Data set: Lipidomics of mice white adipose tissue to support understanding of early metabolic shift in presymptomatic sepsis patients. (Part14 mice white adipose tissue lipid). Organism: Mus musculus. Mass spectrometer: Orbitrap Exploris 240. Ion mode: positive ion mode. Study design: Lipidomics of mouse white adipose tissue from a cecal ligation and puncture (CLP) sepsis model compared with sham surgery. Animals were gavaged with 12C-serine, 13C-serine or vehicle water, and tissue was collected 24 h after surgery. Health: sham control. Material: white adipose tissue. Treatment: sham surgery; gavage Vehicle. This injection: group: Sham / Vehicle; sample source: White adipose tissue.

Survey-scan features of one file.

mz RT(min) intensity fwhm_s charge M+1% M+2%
753.613 8.11 9.5e7 9 1 47 12
692.559 8.11 2.4e7 10 1 46 10
852.230 8.16 2.2e7 9 1 78 69
908.293 8.16 7.7e6 8 1 82 71
808.585 8.17 9.4e6 17 1 51 -
716.522 8.17 7.6e6 10 1 42 13
746.569 8.19 8.3e7 9 1 44 12
766.575 8.21 2.3e7 9 1 50 13
784.585 8.22 4.8e7 12 1 49 14
748.528 8.27 4.7e7 8 1 47 12
652.551 8.28 1.5e7 17 1 44 16
624.520 8.28 1.5e7 10 1 40 11
617.418 8.28 1.3e7 10 1 39 12
596.489 8.30 1.1e8 9 1 41 9
601.444 8.30 2.1e7 10 1 40 10
439.415 8.33 1.7e7 7 1 29 5
718.574 8.43 9.7e6 25 - - -
742.538 8.45 1.1e7 8 1 46 12
772.585 8.47 8.2e6 12 1 47 13
536.504 8.49 2.7e7 8 1 38 8
554.514 8.49 1.9e7 8 1 38 8
768.590 8.63 8.6e6 11 1 48 12
674.512 8.78 1.4e7 11 1 41 10
632.525 8.92 7.7e6 9 1 44 12
724.527 8.93 7.9e7 9 1 45 12
810.601 8.94 2.2e7 10 1 52 15
834.601 9.02 2.2e7 10 1 55 17
482.457 9.04 1.0e7 9 1 35 6
538.519 9.05 8.4e6 10 - - -
479.446 9.08 3.7e7 9 1 36 6
461.435 9.08 1.6e7 8 1 34 6
552.535 9.08 1.3e7 9 1 42 10
750.543 9.08 9.2e6 13 1 48 16
734.569 9.11 1.2e8 10 1 45 11
524.504 9.12 1.5e7 7 1 37 7
782.567 9.37 4.2e7 15 1 47 15
798.542 9.37 1.1e7 14 - - -
700.527 9.38 1.4e7 11 1 48 13
763.593 9.39 6.7e7 11 - - -
760.702 9.39 7.6e6 10 1 42 -
779.559 9.39 7.2e6 9 1 44 -
760.675 9.40 2.2e7 10 1 43 11
202.078 9.41 1.7e7 11 - - -
1151.862 9.41 7.4e6 10 - - -
760.585 9.44 3.0e9 10 1 46 12
764.598 9.44 1.1e7 11 - - -
760.467 9.47 7.0e6 10 1 48 -
818.279 9.51 7.4e7 9 1 79 62
449.435 9.51 1.2e7 9 1 38 9
628.494 9.54 2.2e7 9 1 43 11
610.185 9.54 1.4e7 9 1 55 40
556.530 9.57 8.1e6 9 1 41 10
520.509 9.63 8.9e6 9 1 40 8
538.519 9.64 1.3e7 9 1 36 -
560.501 9.64 7.2e6 8 1 32 -
810.600 9.69 1.4e8 10 1 50 15
788.607 9.70 2.2e7 13 1 20 3
792.554 9.72 1.7e7 9 1 55 14
786.601 9.73 1.6e8 13 1 48 -
894.187 9.82 2.6e7 9 1 83 76
834.220 9.82 1.1e7 9 1 77 68
786.601 10.13 7.5e7 11 1 48 13
984.237 10.14 8.2e6 10 1 94 87
718.538 10.18 3.8e7 10 1 44 11
608.525 10.25 8.5e6 10 1 41 -
604.494 10.35 2.1e7 9 1 42 -
609.449 10.35 7.1e6 9 1 43 -
659.465 10.36 1.1e7 10 1 47 11
675.439 10.36 8.1e6 10 1 44 16
654.509 10.39 3.8e7 9 1 47 11
774.253 10.39 1.7e7 9 1 74 57
718.575 10.40 8.0e6 12 1 44 -
568.494 10.41 9.5e6 10 1 41 7
834.220 10.42 4.7e7 10 1 75 69
768.554 10.45 5.3e7 10 1 50 -
614.514 10.45 1.4e7 10 1 46 12
775.604 10.45 1.1e7 12 - - -
838.217 10.45 8.3e6 10 1 39 -
1056.351 10.47 1.7e7 12 - - -
998.289 10.49 3.8e8 10 1 96 91
774.601 10.49 2.2e7 12 - - -
1026.320 10.49 1.8e7 10 1 92 87
202.078 10.49 8.2e6 11 1 11 -
770.560 10.49 7.2e6 10 1 23 -
1054.351 10.51 1.8e7 12 1 101 -
744.553 10.51 1.3e7 11 1 48 16
1057.351 10.51 1.1e7 11 1 53 27
736.543 10.52 1.5e8 10 1 51 -
708.512 10.52 1.9e7 11 1 51 -
764.574 10.52 7.2e6 10 1 57 17
663.454 10.55 7.5e7 9 1 45 11
680.480 10.55 5.5e7 9 1 49 11
738.549 10.55 2.0e7 10 - - -
722.528 10.55 9.8e6 12 - - -
685.436 10.55 6.8e6 10 1 54 11
540.535 10.67 7.0e6 11 1 39 -
594.509 10.68 2.8e7 13 1 40 10
599.465 10.68 1.4e7 11 1 41 9
650.572 10.69 8.0e6 11 1 45 11
744.590 10.73 1.0e7 13 1 47 -
